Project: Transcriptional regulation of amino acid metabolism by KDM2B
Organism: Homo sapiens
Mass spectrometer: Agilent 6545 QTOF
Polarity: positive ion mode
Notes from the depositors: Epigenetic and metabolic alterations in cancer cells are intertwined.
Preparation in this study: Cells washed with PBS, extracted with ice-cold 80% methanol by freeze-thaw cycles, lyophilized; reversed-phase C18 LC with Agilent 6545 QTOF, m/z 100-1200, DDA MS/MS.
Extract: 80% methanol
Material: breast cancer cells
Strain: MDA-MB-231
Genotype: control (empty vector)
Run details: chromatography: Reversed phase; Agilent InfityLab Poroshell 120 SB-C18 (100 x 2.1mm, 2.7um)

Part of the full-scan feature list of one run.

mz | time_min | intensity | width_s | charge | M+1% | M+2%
240.1948 | 13.42 | 1.8e5 | 6 | - | - | -
314.3040 | 13.46 | 5.4e5 | 4 | - | - | -
268.1534 | 13.46 | 4.0e5 | 6 | - | - | -
706.4407 | 13.46 | 3.6e5 | 6 | 2 | 77 | -
286.2010 | 13.46 | 2.0e5 | 8 | - | - | -
219.1374 | 13.47 | 7.2e5 | 5 | 1 | 14 | -
264.1954 | 13.47 | 3.2e5 | 4 | - | - | -
167.1540 | 13.47 | 2.0e5 | 10 | - | - | -
269.1738 | 13.47 | 1.8e5 | 17 | - | - | -
532.2653 | 13.47 | 1.7e5 | 6 | 1 | 30 | -
217.1216 | 13.49 | 1.3e6 | 8 | 1 | 15 | -
262.1797 | 13.49 | 2.3e5 | 8 | - | - | -
251.1271 | 13.50 | 1.2e6 | 5 | 1 | 17 | -
504.2335 | 13.50 | 4.8e5 | 6 | 1 | 29 | 7
487.2075 | 13.50 | 4.8e5 | 6 | 1 | 27 | -
296.1847 | 13.50 | 3.6e5 | 6 | - | - | -
183.1374 | 13.52 | 1.0e6 | 6 | 1 | 11 | -
463.2944 | 13.53 | 4.3e5 | 6 | 2 | 63 | -
137.1322 | 13.54 | 4.0e5 | 53 | - | - | -
293.1739 | 13.54 | 2.6e5 | 6 | - | - | -
213.1480 | 13.54 | 2.1e5 | 3 | - | - | -
177.0067 | 13.54 | 1.7e5 | 58 | - | - | -
285.2054 | 13.56 | 2.9e5 | 7 | - | - | -
328.2113 | 13.56 | 2.8e5 | 6 | - | - | -
255.1222 | 13.56 | 2.7e5 | 4 | - | - | -
89.0794 | 13.56 | 2.2e5 | 20 | - | - | -
267.1949 | 13.57 | 3.2e5 | 8 | - | - | -
237.1116 | 13.57 | 2.2e5 | 3 | - | - | -
302.2318 | 13.58 | 3.8e5 | 6 | 1 | 17 | -
294.2268 | 13.58 | 1.9e5 | 4 | - | - | -
223.1689 | 13.59 | 2.0e5 | 116 | - | - | -
426.2763 | 13.60 | 4.8e5 | 4 | 2 | 42 | -
172.9776 | 13.60 | 2.3e5 | 25 | - | - | -
207.1377 | 13.64 | 6.4e5 | 5 | 1 | 14 | -
193.1221 | 13.64 | 3.8e5 | 5 | - | - | -
123.0803 | 13.64 | 3.3e5 | 55 | - | - | -
101.0963 | 13.65 | 2.1e5 | 6 | - | - | -
239.1996 | 13.66 | 3.3e5 | 8 | - | - | -
258.2060 | 13.67 | 7.9e5 | 5 | 1 | 15 | -
255.2421 | 13.67 | 7.4e5 | 11 | - | - | -
240.1949 | 13.67 | 2.8e5 | 4 | - | - | -
89.1158 | 13.67 | 2.2e5 | 7 | - | - | -
169.0054 | 13.67 | 2.1e5 | 15 | - | - | -
433.3308 | 13.67 | 2.1e5 | 161 | - | - | -
256.2381 | 13.67 | 1.9e5 | 6 | - | - | -
235.1688 | 13.68 | 3.5e5 | 24 | - | - | -
342.1902 | 13.68 | 2.8e5 | 5 | 1 | 16 | -
821.5339 | 13.69 | 2.9e5 | 5 | 1 | 46 | -
248.1848 | 13.69 | 2.2e5 | 6 | - | - | -
300.3253 | 13.71 | 7.3e5 | 5 | 1 | 21 | -
264.1047 | 13.71 | 1.8e5 | 38 | - | - | -
245.1742 | 13.71 | 1.7e5 | 3 | - | - | -
191.1424 | 13.72 | 1.5e6 | 5 | 1 | 15 | -
249.1479 | 13.72 | 1.8e5 | 10 | - | - | -
312.2164 | 13.73 | 8.5e5 | 5 | 1 | 17 | -
201.1268 | 13.73 | 3.7e5 | 5 | - | - | -
340.2474 | 13.73 | 1.9e5 | 5 | - | - | -
334.2212 | 13.74 | 1.0e6 | 5 | 1 | 16 | -
317.1950 | 13.74 | 6.2e5 | 4 | - | - | -
214.1796 | 13.75 | 4.0e5 | 3 | - | - | -
272.2574 | 13.75 | 2.5e5 | 6 | - | - | -
101.0963 | 13.79 | 2.1e5 | 6 | - | - | -
537.2175 | 13.80 | 2.4e5 | 5 | 1 | 25 | -
193.1221 | 13.81 | 3.6e5 | 5 | - | - | -
221.1168 | 13.81 | 2.1e5 | 6 | - | - | -
254.1742 | 13.82 | 9.4e5 | 4 | - | - | -
107.0493 | 13.82 | 3.3e5 | 5 | - | - | -
153.1384 | 13.82 | 1.9e5 | 4 | - | - | -
237.1479 | 13.82 | 1.8e5 | 4 | - | - | -
282.1697 | 13.83 | 1.1e6 | 5 | - | - | -
225.0903 | 13.83 | 5.6e5 | 5 | - | - | -
310.2004 | 13.83 | 3.0e5 | 5 | - | - | -
205.1217 | 13.83 | 3.0e5 | 7 | - | - | -
352.0807 | 13.83 | 2.6e5 | 5 | 1 | 24 | -
167.0700 | 13.84 | 1.4e6 | 6 | 1 | 10 | -
478.2056 | 13.84 | 2.6e5 | 5 | 1 | 38 | -
925.5848 | 13.86 | 3.0e5 | 5 | 1 | 59 | 17
201.1268 | 13.86 | 2.9e5 | 5 | - | - | -
243.1948 | 13.86 | 2.9e5 | 6 | - | - | -
346.1277 | 13.86 | 1.7e5 | 5 | 1 | 18 | -
229.1793 | 13.87 | 2.8e5 | 11 | - | - | -
197.1531 | 13.88 | 4.8e5 | 22 | - | - | -
151.1477 | 13.88 | 4.5e5 | 5 | - | - | -
284.1854 | 13.88 | 4.3e5 | 6 | - | - | -
288.2161 | 13.88 | 3.9e5 | 3 | - | - | -
153.1272 | 13.88 | 2.3e5 | 7 | - | - | -
318.2800 | 13.89 | 3.1e5 | 3 | 1 | 14 | -
118.0862 | 13.89 | 2.7e5 | 6 | - | - | -
533.3242 | 13.90 | 4.5e5 | 5 | 1 | 29 | -
161.0594 | 13.90 | 2.6e5 | 5 | - | - | -
528.6672 | 13.91 | 6.0e5 | 5 | 3 | 89 | -
792.4954 | 13.91 | 5.3e5 | 5 | 2 | 96 | -
338.1589 | 13.91 | 2.4e5 | 4 | - | - | -
785.4905 | 13.93 | 4.0e5 | 6 | 2 | 99 | -
523.9950 | 13.93 | 1.9e5 | 4 | 3 | 79 | -
280.1874 | 13.94 | 3.6e5 | 5 | - | - | -
277.2002 | 13.95 | 9.9e5 | 4 | 1 | 13 | -
255.2421 | 13.95 | 9.3e5 | 6 | 1 | 21 | -
322.2578 | 13.95 | 4.6e5 | 4 | 1 | 17 | -
272.2574 | 13.95 | 2.7e5 | 6 | - | - | -
